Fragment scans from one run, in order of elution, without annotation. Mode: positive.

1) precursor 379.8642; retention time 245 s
- VERY STRONG (over 50%): 120.080; 129.102
- STRONG (15 to 50%): 106.046; 110.070; 116.071; 131.084; 147.113; 159.112; 167.081; 173.125; 177.100; 183.110; 199.105; 200.138; 227.103; 228.108; 231.150; 242.131; 243.079; 276.172; 288.138; 357.208

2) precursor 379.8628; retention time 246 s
- VERY STRONG (over 50%): 120.079; 129.101
- STRONG (15 to 50%): 102.053; 103.055; 104.054; 130.088; 147.111; 167.082; 167.116; 183.108; 200.137; 225.104; 227.101; 229.061; 254.151; 288.132; 313.204; 314.142; 357.124
- MEDIUM (4 to 15%): 177.101; 180.106; 260.195

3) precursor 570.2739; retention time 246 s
- VERY STRONG (over 50%): 129.101
- STRONG (15 to 50%): 110.071; 136.077; 143.114; 144.100; 147.110; 155.079; 161.127; 167.080; 175.119; 197.125; 201.123; 213.087; 215.134; 226.117; 227.103; 240.130; 260.198; 276.159; 355.173; 358.142; 472.202

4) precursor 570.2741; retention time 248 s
- VERY STRONG (over 50%): 129.102
- STRONG (15 to 50%): 127.089; 130.085; 147.113; 175.113; 197.135; 226.117; 244.130; 258.140; 276.159; 344.129; 472.188
- MEDIUM (4 to 15%): 110.071; 120.079; 155.084; 157.098; 190.082; 227.102; 270.152; 312.159; 345.124; 358.136

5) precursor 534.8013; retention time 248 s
- VERY STRONG (over 50%): 127.086; 175.117; 217.133; 270.106; 338.181; 341.184; 369.175; 393.208; 393.709; 417.241; 516.313
- STRONG (15 to 50%): 110.069; 129.100; 136.072; 143.119; 155.081; 171.113; 226.118; 269.126; 272.123; 287.134; 463.245

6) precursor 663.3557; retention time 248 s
- VERY STRONG (over 50%): 187.143; 622.029
- STRONG (15 to 50%): 102.054; 129.101; 136.072; 188.144; 201.122; 215.137; 316.184; 401.160; 515.777; 601.317
- MEDIUM (4 to 15%): 110.068; 120.082; 159.089; 187.108; 216.146; 243.133; 540.006; 627.295; 644.300; 657.836

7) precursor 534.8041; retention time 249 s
- VERY STRONG (over 50%): 175.119; 270.108; 393.211; 516.312
- STRONG (15 to 50%): 127.089; 129.101; 155.082; 158.092; 171.113; 217.136; 272.122; 284.198; 287.136; 304.164; 341.182; 342.187; 369.177; 370.174; 393.714; 394.210; 417.243
- MEDIUM (4 to 15%): 269.124

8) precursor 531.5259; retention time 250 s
- VERY STRONG (over 50%): 129.101; 270.106; 393.210
- STRONG (15 to 50%): 102.054; 116.068; 147.109; 155.080; 158.089; 171.109; 175.118; 201.124; 217.133; 229.118; 240.133; 269.121; 272.124; 287.135; 341.181; 355.142; 369.180; 393.715; 516.311

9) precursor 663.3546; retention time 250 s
- VERY STRONG (over 50%): 129.100; 187.145; 622.028
- STRONG (15 to 50%): 102.056; 120.080; 173.093; 183.080; 185.092; 186.124; 201.088; 201.126; 215.138; 216.093; 229.118; 249.110; 285.147; 398.249; 407.208; 587.302; 602.012; 616.771; 633.772

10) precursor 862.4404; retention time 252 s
- VERY STRONG (over 50%): 862.444
- MEDIUM (4 to 15%): 115.080; 240.127; 287.145; 302.155; 374.166; 387.151; 413.179; 414.197; 427.054; 431.200; 433.196; 455.216; 581.272; 594.778; 618.487; 686.156; 726.686; 766.599; 790.919; 842.460; 859.673

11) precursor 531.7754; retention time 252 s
- VERY STRONG (over 50%): 129.101; 175.121; 270.106; 369.175; 393.206; 516.314
- STRONG (15 to 50%): 120.079; 121.083; 136.073; 143.118; 147.112; 155.080; 159.097; 169.095; 171.112; 215.132; 240.133; 272.127; 287.131; 304.164; 393.715; 454.268

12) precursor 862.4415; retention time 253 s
- VERY STRONG (over 50%): 862.441
- MEDIUM (4 to 15%): 127.091; 212.100; 226.120; 326.685; 370.933; 373.694; 415.184; 453.231; 456.448; 486.205; 523.245; 545.268; 613.927; 614.711; 621.792; 639.677; 685.254; 725.512; 735.274; 736.159; 860.117

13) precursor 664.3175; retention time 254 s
- VERY STRONG (over 50%): 622.028
- STRONG (15 to 50%): 110.072; 129.100; 186.123; 189.070; 214.118; 228.132; 274.161; 285.159; 402.174; 416.195; 470.236; 487.263; 488.268; 515.262; 664.327
- MEDIUM (4 to 15%): 169.096; 284.149; 356.205; 363.174; 498.241; 516.257

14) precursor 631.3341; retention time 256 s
- VERY STRONG (over 50%): 129.101; 240.096
- STRONG (15 to 50%): 112.039; 120.079; 129.066; 136.073; 155.081; 183.155; 198.088; 201.086; 201.125; 231.116; 258.106; 268.180; 283.153; 311.127; 329.143; 330.141; 521.616; 544.395; 622.026; 631.342

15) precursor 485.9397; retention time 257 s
- VERY STRONG (over 50%): 136.074; 158.091; 173.128; 201.121; 235.116; 249.147; 266.167; 294.166; 369.658
- STRONG (15 to 50%): 120.080; 139.100; 175.118; 199.178; 213.089; 244.166; 272.169; 277.139; 288.203; 295.173; 298.145; 335.148; 378.662

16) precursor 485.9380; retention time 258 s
- VERY STRONG (over 50%): 110.071; 136.075; 159.112; 173.130; 175.116; 235.120; 254.128; 266.170; 271.177; 294.167
- STRONG (15 to 50%): 157.108; 158.091; 159.095; 199.178; 201.122; 213.085; 232.117; 249.144; 277.135; 321.160; 401.287; 447.684

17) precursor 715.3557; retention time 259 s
- VERY STRONG (over 50%): 136.075
- STRONG (15 to 50%): 120.080; 253.116; 286.138
- MEDIUM (4 to 15%): 119.050; 129.102; 137.078; 157.098; 173.128; 185.088; 187.070; 213.085; 215.139; 231.101; 247.109; 254.118; 254.158; 265.116; 266.182; 334.147; 403.163; 673.356

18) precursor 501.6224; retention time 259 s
- VERY STRONG (over 50%): 136.075; 185.164; 199.107; 227.102
- STRONG (15 to 50%): 110.068; 120.078; 129.105; 153.101; 171.111; 181.097; 200.112; 213.159; 215.140; 225.120; 235.107; 249.160; 310.140; 328.146; 357.227; 364.151; 487.338; 488.326

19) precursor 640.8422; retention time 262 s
- VERY STRONG (over 50%): 120.080; 129.101; 207.113
- STRONG (15 to 50%): 121.082; 136.073; 141.099; 153.098; 175.119; 183.150; 186.126; 197.126; 201.102; 208.108; 215.141; 229.098; 229.153; 233.169; 235.106; 249.128; 272.167; 434.256; 602.031

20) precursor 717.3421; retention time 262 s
- VERY STRONG (over 50%): 136.075
- STRONG (15 to 50%): 110.069; 120.079; 129.102; 130.104; 141.098; 157.097; 170.043; 177.102; 186.089; 201.127; 205.098; 243.130; 253.118; 254.119; 286.142; 372.150; 373.162; 409.196; 441.203; 466.215; 510.279

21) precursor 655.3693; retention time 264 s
- VERY STRONG (over 50%): 129.100; 157.135; 201.122; 244.165
- STRONG (15 to 50%): 129.064; 159.111; 169.058; 171.074; 181.094; 185.127; 186.086; 199.107; 213.093; 225.100; 227.139; 229.119; 237.118; 259.179; 312.151; 315.126; 415.235; 555.357

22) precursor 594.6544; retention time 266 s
- VERY STRONG (over 50%): 110.070; 129.102; 159.091; 166.061; 237.135
- STRONG (15 to 50%): 130.064; 143.116; 187.104; 201.112; 204.133; 209.140; 215.143; 220.110; 251.149; 269.121; 271.170; 329.218; 350.219; 390.214; 467.222; 561.630; 561.979

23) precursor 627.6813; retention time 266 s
- VERY STRONG (over 50%): 226.117; 325.186
- STRONG (15 to 50%): 101.072; 136.075; 141.103; 155.082; 161.094; 169.098; 171.108; 183.111; 185.162; 198.123; 199.108; 200.140; 211.116; 212.101; 213.086; 297.155; 297.186; 326.177; 396.229; 625.029

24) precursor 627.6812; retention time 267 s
- VERY STRONG (over 50%): 212.101; 226.120; 228.133; 297.191; 325.184; 438.275
- STRONG (15 to 50%): 110.070; 115.087; 120.079; 129.101; 141.063; 147.111; 157.099; 169.092; 173.120; 183.112; 185.093; 326.195; 410.271; 604.342; 624.029; 625.026

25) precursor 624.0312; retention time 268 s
- VERY STRONG (over 50%): 622.029
- MEDIUM (4 to 15%): 477.990; 540.004; 558.014

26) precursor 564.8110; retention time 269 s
- VERY STRONG (over 50%): 143.116; 171.113; 286.140
- STRONG (15 to 50%): 115.086; 129.102; 133.120; 156.076; 159.090; 175.118; 183.145; 185.130; 197.128; 201.120; 213.088; 230.129; 242.152; 251.144; 371.221; 372.225; 428.209; 446.269; 560.296

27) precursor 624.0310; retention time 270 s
- VERY STRONG (over 50%): 622.029
- MEDIUM (4 to 15%): 477.990; 540.005; 558.017

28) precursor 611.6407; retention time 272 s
- VERY STRONG (over 50%): 173.127
- STRONG (15 to 50%): 120.079; 129.101; 136.075; 174.132; 260.197
- MEDIUM (4 to 15%): 102.054; 121.082; 128.108; 130.083; 130.104; 147.112; 195.107; 201.123; 221.093; 234.124; 240.131; 244.166; 258.147; 261.201; 374.127; 392.148

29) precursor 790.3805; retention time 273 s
- VERY STRONG (over 50%): 136.075; 350.135
- STRONG (15 to 50%): 101.065; 110.069; 119.051; 185.088; 201.124; 203.091; 207.111; 211.144; 213.082; 215.137; 231.101; 235.107; 242.152; 313.127; 373.125; 460.280; 660.333; 660.841; 710.324; 717.361

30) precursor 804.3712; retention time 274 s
- VERY STRONG (over 50%): 231.061; 344.144; 415.179; 486.217
- STRONG (15 to 50%): 136.077; 185.128; 203.065; 250.121; 256.164; 284.197; 316.153; 369.181; 373.133; 438.176; 441.194; 458.223; 487.228; 571.307; 599.297; 600.301; 696.279; 698.376

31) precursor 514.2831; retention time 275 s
- VERY STRONG (over 50%): 143.082; 185.092; 201.123; 213.087; 229.117; 301.185
- STRONG (15 to 50%): 104.051; 129.101; 136.074; 141.101; 147.110; 155.083; 173.129; 183.111; 183.146; 191.083; 228.134; 244.166; 343.160; 344.142; 429.282; 441.199

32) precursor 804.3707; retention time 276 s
- VERY STRONG (over 50%): 344.144; 415.187; 486.217
- STRONG (15 to 50%): 101.072; 120.084; 129.102; 147.109; 171.113; 185.089; 203.063; 250.117; 256.158; 299.116; 316.150; 329.161; 457.235; 486.276; 488.231; 503.227; 599.304; 696.281; 792.312

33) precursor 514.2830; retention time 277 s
- VERY STRONG (over 50%): 129.102; 143.081; 185.091; 201.122; 213.088; 301.186
- STRONG (15 to 50%): 120.079; 155.079; 173.127; 183.112; 191.084; 202.125; 228.136; 229.118; 244.162; 252.166; 326.169; 343.162; 344.145; 429.283; 430.287; 441.197

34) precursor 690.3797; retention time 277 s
- VERY STRONG (over 50%): 120.080; 129.101; 244.164
- STRONG (15 to 50%): 147.110; 187.107; 191.113; 207.111; 226.154; 235.105; 243.139; 244.129; 249.122; 277.118; 316.163; 334.143; 343.211; 364.152; 390.201; 462.230; 463.222; 561.299; 690.379

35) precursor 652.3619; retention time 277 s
- VERY STRONG (over 50%): 185.164; 213.158; 227.102; 495.764
- STRONG (15 to 50%): 158.093; 173.126; 175.120; 186.168; 199.107; 214.163; 215.138; 228.103; 268.201; 288.200; 340.183; 488.283; 496.262; 546.289; 546.792; 643.354
- MEDIUM (4 to 15%): 181.098; 489.291

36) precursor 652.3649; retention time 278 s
- VERY STRONG (over 50%): 175.117; 185.164; 199.108; 213.159; 227.102; 495.769
- STRONG (15 to 50%): 120.079; 136.073; 155.080; 181.096; 214.161; 231.098; 235.106; 288.203; 314.207; 328.151; 340.190; 488.282; 496.264; 496.769; 537.784; 546.289

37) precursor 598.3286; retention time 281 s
- VERY STRONG (over 50%): 129.101; 175.119; 396.196; 400.265
- STRONG (15 to 50%): 120.081; 136.077; 155.082; 158.091; 159.091; 183.153; 185.102; 209.089; 211.144; 243.110; 311.171; 343.143; 383.239; 395.210; 397.196; 401.270; 429.260; 463.277

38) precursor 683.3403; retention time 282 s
- VERY STRONG (over 50%): 120.080; 207.113; 235.107; 244.162; 622.026
- STRONG (15 to 50%): 121.084; 129.102; 136.075; 147.113; 174.056; 199.179; 200.146; 215.099; 270.178; 284.128; 297.150; 322.172; 440.216; 496.888; 502.219; 557.260; 623.048

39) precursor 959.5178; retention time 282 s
- VERY STRONG (over 50%): 244.166; 959.512
- STRONG (15 to 50%): 136.075; 211.142; 226.159; 245.166; 290.114; 336.118; 381.253; 394.202; 405.136; 440.220; 444.141; 480.191; 565.253; 575.251; 593.258; 650.271; 768.419; 888.514; 893.482; 917.435

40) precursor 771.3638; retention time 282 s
- VERY STRONG (over 50%): 199.180; 658.279; 658.780
- STRONG (15 to 50%): 120.079; 129.102; 155.081; 171.112; 175.118; 227.176; 302.148; 423.237; 652.303; 659.284; 659.781
- MEDIUM (4 to 15%): 127.084; 136.078; 159.112; 274.151; 303.153; 405.198; 485.403; 639.373

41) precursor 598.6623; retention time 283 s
- VERY STRONG (over 50%): 383.237; 400.264
- STRONG (15 to 50%): 104.054; 120.077; 129.102; 153.099; 173.129; 175.118; 211.146; 212.102; 212.145; 225.100; 228.133; 268.113; 339.172; 384.238; 396.185; 401.269; 413.219; 414.230; 463.268; 513.236

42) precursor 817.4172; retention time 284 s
- VERY STRONG (over 50%): 244.165; 470.259
- STRONG (15 to 50%): 113.071; 129.102; 157.096; 161.076; 185.088; 189.068; 198.087; 216.098; 226.156; 303.113; 336.121; 371.177; 386.151; 404.158; 471.261; 499.229; 517.240; 548.262; 569.334; 598.293

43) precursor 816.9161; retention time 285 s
- VERY STRONG (over 50%): 244.165; 470.257
- STRONG (15 to 50%): 136.075; 161.072; 189.067; 216.098; 226.158; 303.112; 336.118; 386.149; 386.198; 404.158; 471.253; 517.247; 569.326
- MEDIUM (4 to 15%): 169.094; 315.165; 449.192; 454.213; 489.246; 548.266; 698.449

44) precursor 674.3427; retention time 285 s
- VERY STRONG (over 50%): 120.079; 129.100; 244.166
- STRONG (15 to 50%): 130.086; 143.118; 155.080; 162.094; 166.059; 169.099; 181.131; 207.112; 217.099; 235.111; 274.154; 284.132; 329.149; 391.229; 397.212; 557.265; 596.309; 621.358; 638.392

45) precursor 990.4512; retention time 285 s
- VERY STRONG (over 50%): 990.453
- STRONG (15 to 50%): 120.081; 129.101; 166.084; 186.123; 197.129; 245.077; 261.122; 273.154; 274.129; 330.153; 367.140; 387.161; 533.284; 586.297; 662.330; 696.333; 712.325; 730.345; 797.390; 825.374; 986.607

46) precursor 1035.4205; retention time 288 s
- VERY STRONG (over 50%): 388.098; 501.182; 572.216; 643.255; 1035.426
- STRONG (15 to 50%): 120.082; 185.159; 231.060; 273.069; 298.137; 300.152; 389.100; 413.260; 426.152; 473.190; 487.224; 502.181; 573.221; 614.194; 644.255; 756.343; 855.398

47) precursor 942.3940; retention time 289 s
- VERY STRONG (over 50%): 388.097; 501.182; 572.221; 643.254
- STRONG (15 to 50%): 158.048; 183.147; 189.063; 231.060; 256.168; 273.074; 369.126; 370.088; 473.186; 502.190; 557.176; 573.218; 644.265; 701.242; 756.336; 757.336; 930.308; 942.397

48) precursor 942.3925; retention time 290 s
- VERY STRONG (over 50%): 231.060; 388.096; 501.181; 572.217; 643.251
- STRONG (15 to 50%): 136.075; 158.040; 169.126; 204.091; 213.082; 255.158; 273.074; 298.139; 355.226; 389.104; 390.104; 473.185; 502.178; 573.211; 644.254; 756.339; 795.840

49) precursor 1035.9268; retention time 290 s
- VERY STRONG (over 50%): 388.099; 501.183; 572.218; 643.257; 644.255
- STRONG (15 to 50%): 147.112; 158.044; 231.062; 273.070; 389.103; 502.184; 513.312; 539.137; 573.228; 622.691; 750.178; 756.334; 758.343; 759.825; 786.330; 855.420; 856.441

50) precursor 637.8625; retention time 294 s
- VERY STRONG (over 50%): 199.179; 227.174
- STRONG (15 to 50%): 120.079; 129.105; 136.074; 158.097; 159.091; 173.126; 175.118; 185.163; 199.144; 200.182; 217.082; 228.124; 228.174; 256.147; 284.136; 326.241; 344.170; 387.201; 404.223; 425.308

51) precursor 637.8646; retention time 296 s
- VERY STRONG (over 50%): 199.180; 227.175
- STRONG (15 to 50%): 136.075; 159.092; 199.143; 326.242; 327.243
- MEDIUM (4 to 15%): 120.081; 129.102; 175.120; 200.145; 213.159; 228.178; 230.111; 284.137; 344.184; 362.199; 376.217; 385.183; 387.199; 425.717; 447.203

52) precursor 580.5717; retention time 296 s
- VERY STRONG (over 50%): 201.121
- STRONG (15 to 50%): 110.070; 111.073; 129.102; 171.113; 175.121; 183.112; 185.098; 195.108; 202.128; 229.118; 231.110; 239.108; 248.161; 267.066; 286.138; 326.134; 356.217; 477.768; 514.253; 564.990; 565.318

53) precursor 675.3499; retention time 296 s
- VERY STRONG (over 50%): 129.101; 169.132; 187.143; 197.127; 312.155
- STRONG (15 to 50%): 110.072; 120.078; 147.112; 152.106; 201.126; 211.142; 215.139; 310.209; 313.156; 362.168; 363.157; 451.198; 459.228; 460.237; 535.249; 558.288; 565.937

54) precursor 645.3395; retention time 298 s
- VERY STRONG (over 50%): 120.082; 129.100; 201.123; 269.156; 367.131; 440.258; 480.210; 537.311
- STRONG (15 to 50%): 110.071; 136.072; 141.104; 158.091; 169.136; 175.113; 183.145; 185.091; 199.181; 215.139; 229.124; 255.143; 581.210; 643.313

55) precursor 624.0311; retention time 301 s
- VERY STRONG (over 50%): 622.029
- MEDIUM (4 to 15%): 477.990; 540.007; 558.014
- WEAK (up to 4%): 475.991

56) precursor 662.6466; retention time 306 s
- VERY STRONG (over 50%): 119.082; 120.080; 225.097; 230.114; 233.162; 314.135; 572.220
- STRONG (15 to 50%): 101.067; 104.052; 110.069; 129.101; 159.088; 171.113; 195.076; 257.137; 259.092; 261.159; 294.181; 431.238; 443.176; 518.265; 519.281

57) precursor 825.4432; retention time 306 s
- VERY STRONG (over 50%): 825.447
- STRONG (15 to 50%): 181.096; 214.120; 280.164; 298.174; 377.179; 394.208; 412.220; 493.274; 494.276; 511.279; 560.259; 610.321
- MEDIUM (4 to 15%): 120.080; 199.107; 227.063; 299.176; 361.189; 445.248; 554.255; 561.279; 611.333

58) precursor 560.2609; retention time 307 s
- VERY STRONG (over 50%): 560.261
- MEDIUM (4 to 15%): 104.053; 120.079; 136.074; 159.092; 171.112; 199.102; 199.180; 201.123; 288.132; 416.246; 455.271; 492.210; 506.235; 510.198; 512.235; 522.224; 535.200; 536.247; 546.209; 549.603; 558.241

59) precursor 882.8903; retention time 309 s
- VERY STRONG (over 50%): 388.098; 473.187; 501.182; 572.219; 573.219; 643.256
- STRONG (15 to 50%): 158.044; 185.164; 231.061; 273.072; 390.098; 502.183; 525.212; 574.225; 582.234; 644.253; 696.273; 697.279; 756.337; 757.337; 811.300; 855.403

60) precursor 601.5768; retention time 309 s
- VERY STRONG (over 50%): 554.247
- STRONG (15 to 50%): 120.082; 129.104; 130.086; 157.135; 158.047; 211.145; 297.157; 331.197; 380.212; 395.193; 419.194; 434.194; 461.701; 475.738; 482.720; 554.741; 555.242; 557.241; 558.252; 580.742; 601.577

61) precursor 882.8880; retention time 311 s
- VERY STRONG (over 50%): 388.096; 572.219; 643.255
- STRONG (15 to 50%): 129.103; 130.048; 148.000; 157.133; 231.064; 256.168; 273.072; 360.103; 439.181; 473.188; 501.181; 560.259; 573.219; 644.268; 645.274; 696.275; 756.338; 811.294; 855.394

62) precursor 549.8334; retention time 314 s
- VERY STRONG (over 50%): 169.133; 175.120; 211.144; 500.299; 500.798; 531.364; 534.221; 547.247
- STRONG (15 to 50%): 120.082; 126.049; 158.093; 183.148; 195.106; 197.130; 207.110; 451.788; 452.277; 483.300; 501.243; 501.304; 536.233; 537.266

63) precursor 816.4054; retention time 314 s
- VERY STRONG (over 50%): 120.081; 129.103; 216.099; 230.113; 502.259; 685.448
- STRONG (15 to 50%): 110.073; 136.072; 147.111; 148.004; 175.119; 345.148; 368.227; 375.118; 387.264; 436.121; 500.357; 534.214; 538.278; 554.237; 571.392; 572.397

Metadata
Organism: Mus musculus
MS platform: maXis
Preparation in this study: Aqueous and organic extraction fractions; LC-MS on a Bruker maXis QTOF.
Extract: aqueous
Data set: Mouse dataset
MassIVE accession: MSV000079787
